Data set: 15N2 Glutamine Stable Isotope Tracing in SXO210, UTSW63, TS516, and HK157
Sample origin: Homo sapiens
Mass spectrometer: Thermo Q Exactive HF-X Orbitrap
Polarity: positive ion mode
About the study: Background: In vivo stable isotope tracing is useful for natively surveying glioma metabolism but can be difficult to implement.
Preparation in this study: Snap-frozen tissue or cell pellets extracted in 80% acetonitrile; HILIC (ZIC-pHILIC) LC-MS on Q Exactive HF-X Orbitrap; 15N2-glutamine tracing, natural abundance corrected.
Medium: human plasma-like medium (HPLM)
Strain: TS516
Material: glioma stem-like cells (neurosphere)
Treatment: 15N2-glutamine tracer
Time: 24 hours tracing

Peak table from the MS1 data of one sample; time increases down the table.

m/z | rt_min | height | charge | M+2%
477.168 | 5.29 | 4.7e4 | - | -
119.126 | 5.29 | 4.6e4 | - | -
145.133 | 5.29 | 4.3e4 | - | -
211.136 | 5.29 | 3.4e4 | - | -
286.150 | 5.31 | 3.5e5 | 1 | -
113.047 | 5.31 | 1.5e5 | - | -
288.034 | 5.31 | 6.5e4 | - | -
287.145 | 5.31 | 6.5e4 | - | -
94.040 | 5.31 | 5.8e4 | - | -
170.096 | 5.31 | 5.0e4 | - | -
290.883 | 5.31 | 4.4e4 | - | -
144.101 | 5.31 | 3.9e4 | - | -
126.970 | 5.31 | 2.7e4 | - | -
134.032 | 5.33 | 4.5e4 | - | -
332.081 | 5.33 | 3.8e4 | - | -
315.163 | 5.33 | 3.5e4 | - | -
129.138 | 5.33 | 2.6e4 | - | -
74.097 | 5.35 | 1.5e5 | - | -
337.146 | 5.35 | 8.8e4 | - | -
109.076 | 5.35 | 4.0e4 | - | -
152.070 | 5.35 | 3.0e4 | - | -
246.889 | 5.35 | 2.5e4 | - | -
448.115 | 5.36 | 4.1e4 | - | -
322.831 | 5.36 | 3.2e4 | - | -
252.048 | 5.36 | 2.7e4 | - | -
87.044 | 5.38 | 1.1e5 | - | -
94.929 | 5.42 | 3.6e5 | - | -
165.086 | 5.42 | 1.8e5 | - | -
127.072 | 5.42 | 9.0e4 | - | -
147.076 | 5.42 | 3.9e4 | - | -
158.153 | 5.44 | 4.0e5 | 1 | -
129.065 | 5.44 | 1.6e5 | - | -
164.091 | 5.44 | 6.4e4 | - | -
76.075 | 5.44 | 5.8e4 | - | -
134.081 | 5.44 | 3.3e4 | - | -
130.122 | 5.44 | 3.1e4 | - | -
84.911 | 5.44 | 2.7e4 | - | -
269.896 | 5.44 | 2.7e4 | - | -
213.122 | 5.46 | 7.3e4 | - | -
170.124 | 5.46 | 3.2e4 | - | -
222.083 | 5.48 | 5.0e4 | - | -
93.070 | 5.48 | 2.9e4 | - | -
134.026 | 5.50 | 1.5e5 | - | -
120.084 | 5.50 | 8.2e4 | - | -
149.059 | 5.50 | 6.8e4 | - | -
262.164 | 5.50 | 6.0e4 | - | -
228.006 | 5.50 | 3.1e4 | - | -
226.023 | 5.52 | 3.6e5 | 1 | -
118.065 | 5.52 | 2.9e5 | - | -
107.049 | 5.52 | 9.8e4 | - | -
266.016 | 5.52 | 5.7e4 | - | -
178.873 | 5.52 | 4.1e4 | - | -
308.025 | 5.52 | 4.1e4 | - | -
281.989 | 5.52 | 3.8e4 | - | -
371.979 | 5.52 | 3.7e4 | - | -
72.044 | 5.52 | 3.3e4 | - | -
411.182 | 5.52 | 3.1e4 | - | -
155.081 | 5.52 | 2.8e4 | - | -
156.042 | 5.54 | 2.6e5 | - | -
106.086 | 5.54 | 1.6e5 | - | -
131.049 | 5.54 | 1.0e5 | - | -
241.997 | 5.54 | 9.8e4 | - | -
170.087 | 5.54 | 5.6e4 | - | -
218.942 | 5.54 | 2.8e4 | - | -
166.091 | 5.56 | 6.4e4 | - | -
331.987 | 5.56 | 3.8e4 | - | -
372.100 | 5.56 | 3.7e4 | - | -
311.001 | 5.56 | 2.3e4 | - | -
237.086 | 5.58 | 1.4e5 | - | -
204.176 | 5.60 | 2.2e5 | - | -
295.102 | 5.60 | 9.2e4 | - | -
192.110 | 5.60 | 5.9e4 | - | -
282.838 | 5.60 | 5.6e4 | - | -
115.123 | 5.62 | 2.4e5 | - | -
118.081 | 5.62 | 1.9e5 | - | -
118.078 | 5.62 | 1.6e5 | - | -
125.107 | 5.62 | 1.3e5 | - | -
205.120 | 5.62 | 1.2e5 | - | -
456.124 | 5.62 | 9.7e4 | - | -
242.078 | 5.62 | 8.8e4 | - | -
382.043 | 5.62 | 8.6e4 | - | -
248.058 | 5.62 | 8.6e4 | - | -
478.106 | 5.62 | 6.0e4 | - | -
102.055 | 5.62 | 5.5e4 | - | -
84.081 | 5.62 | 5.3e4 | - | -
419.314 | 5.62 | 5.0e4 | - | -
96.927 | 5.62 | 4.8e4 | - | -
329.024 | 5.62 | 4.5e4 | - | -
201.071 | 5.62 | 4.5e4 | - | -
115.094 | 5.62 | 4.1e4 | - | -
224.844 | 5.64 | 2.0e5 | - | -
184.919 | 5.64 | 1.2e5 | - | -
170.131 | 5.64 | 1.1e5 | - | -
144.101 | 5.64 | 1.1e5 | - | -
170.087 | 5.64 | 7.8e4 | - | -
300.860 | 5.64 | 7.5e4 | - | -
385.152 | 5.64 | 6.8e4 | - | -
77.625 | 5.64 | 4.5e4 | - | -
258.068 | 5.64 | 4.3e4 | - | -
129.146 | 5.64 | 4.1e4 | - | -
116.027 | 5.64 | 3.9e4 | - | -
241.154 | 5.64 | 3.6e4 | - | -
224.846 | 5.66 | 2.2e5 | - | -
269.087 | 5.66 | 1.6e5 | - | -
313.142 | 5.66 | 1.5e5 | - | -
226.104 | 5.66 | 1.4e5 | - | -
192.039 | 5.66 | 1.3e5 | - | -
257.146 | 5.66 | 1.3e5 | - | -
313.051 | 5.66 | 8.8e4 | - | -
168.945 | 5.66 | 7.5e4 | - | -
94.045 | 5.66 | 7.3e4 | - | -
77.580 | 5.66 | 6.8e4 | - | -
481.209 | 5.66 | 6.6e4 | - | -
140.985 | 5.66 | 6.5e4 | - | -
117.750 | 5.66 | 6.2e4 | - | -
130.086 | 5.66 | 5.1e4 | - | -
80.954 | 5.66 | 4.7e4 | - | -
128.070 | 5.66 | 4.7e4 | - | -
170.123 | 5.66 | 4.2e4 | - | -
96.044 | 5.66 | 4.1e4 | - | -
199.998 | 5.66 | 4.0e4 | - | -
334.049 | 5.66 | 3.9e4 | - | -
268.103 | 5.68 | 3.7e5 | 1 | -
143.117 | 5.68 | 2.1e5 | - | -
312.066 | 5.68 | 1.9e5 | - | -
177.134 | 5.68 | 1.7e5 | - | -
176.875 | 5.68 | 1.6e5 | - | -
200.893 | 5.68 | 1.2e5 | - | -
250.891 | 5.68 | 1.0e5 | - | -
174.038 | 5.68 | 9.2e4 | - | -
204.137 | 5.68 | 9.0e4 | - | -
292.072 | 5.68 | 6.2e4 | - | -
122.096 | 5.68 | 4.9e4 | - | -
262.977 | 5.68 | 4.5e4 | - | -
213.159 | 5.68 | 4.4e4 | - | -
328.040 | 5.69 | 1.5e5 | - | -
81.044 | 5.69 | 1.0e5 | - | -
350.022 | 5.69 | 8.9e4 | - | -
185.058 | 5.69 | 5.4e4 | - | -
465.142 | 5.69 | 5.1e4 | - | -
264.081 | 5.71 | 3.4e5 | - | -
280.054 | 5.71 | 2.2e5 | - | -
117.102 | 5.71 | 1.2e5 | - | -
266.865 | 5.71 | 1.0e5 | - | -
169.133 | 5.71 | 5.9e4 | - | -
290.883 | 5.71 | 5.6e4 | - | -
258.073 | 5.73 | 1.3e5 | - | -
202.107 | 5.73 | 1.1e5 | - | -
105.042 | 5.73 | 9.3e4 | - | -
170.169 | 5.73 | 6.1e4 | - | -
170.124 | 5.73 | 5.7e4 | - | -
282.839 | 5.73 | 4.5e4 | - | -
169.037 | 5.73 | 3.8e4 | - | -
234.917 | 5.75 | 4.9e4 | - | -
114.893 | 5.75 | 3.6e4 | - | -
140.001 | 5.77 | 3.8e5 | - | -
247.003 | 5.77 | 6.9e4 | - | -
227.084 | 5.77 | 4.1e4 | - | -
316.079 | 5.77 | 3.3e4 | - | -
304.898 | 5.77 | 3.1e4 | - | -
162.899 | 5.79 | 1.3e5 | - | -
146.925 | 5.79 | 9.1e4 | - | -
262.981 | 5.79 | 7.6e4 | - | -
94.065 | 5.79 | 2.4e4 | - | -
367.816 | 5.79 | 2.4e4 | - | -
186.034 | 5.81 | 3.6e4 | - | -
351.842 | 5.81 | 3.2e4 | - | -
329.006 | 5.81 | 3.0e4 | - | -
164.091 | 5.83 | 6.7e4 | - | -
163.933 | 5.83 | 5.4e4 | - | -
205.943 | 5.83 | 4.4e4 | - | -
179.906 | 5.83 | 3.9e4 | - | -
370.848 | 5.83 | 3.0e4 | - | -
89.079 | 5.83 | 2.7e4 | - | -
280.858 | 5.83 | 2.5e4 | - | -
176.029 | 5.83 | 2.3e4 | - | -
187.057 | 5.85 | 7.9e4 | - | -
330.855 | 5.85 | 4.0e4 | - | -
306.894 | 5.85 | 2.6e4 | - | -
206.066 | 5.85 | 2.5e4 | - | -
157.108 | 5.87 | 1.2e5 | - | -
248.910 | 5.87 | 8.1e4 | - | -
170.133 | 5.87 | 4.5e4 | - | -
125.938 | 5.87 | 4.5e4 | - | -
290.920 | 5.87 | 3.9e4 | - | -
404.030 | 5.87 | 3.7e4 | - | -
354.874 | 5.87 | 3.6e4 | - | -
393.171 | 5.87 | 3.4e4 | - | -
504.981 | 5.87 | 3.2e4 | - | -
327.841 | 5.87 | 3.2e4 | - | -
203.031 | 5.87 | 2.8e4 | - | -
86.081 | 5.87 | 2.8e4 | - | -
148.096 | 5.87 | 2.4e4 | - | -
133.105 | 5.89 | 2.2e5 | - | -
192.944 | 5.89 | 1.9e5 | - | -
325.842 | 5.89 | 1.4e5 | - | -
184.002 | 5.89 | 1.1e5 | - | -
463.849 | 5.89 | 9.9e4 | - | -
240.865 | 5.89 | 6.9e4 | - | -
596.748 | 5.89 | 5.9e4 | - | -
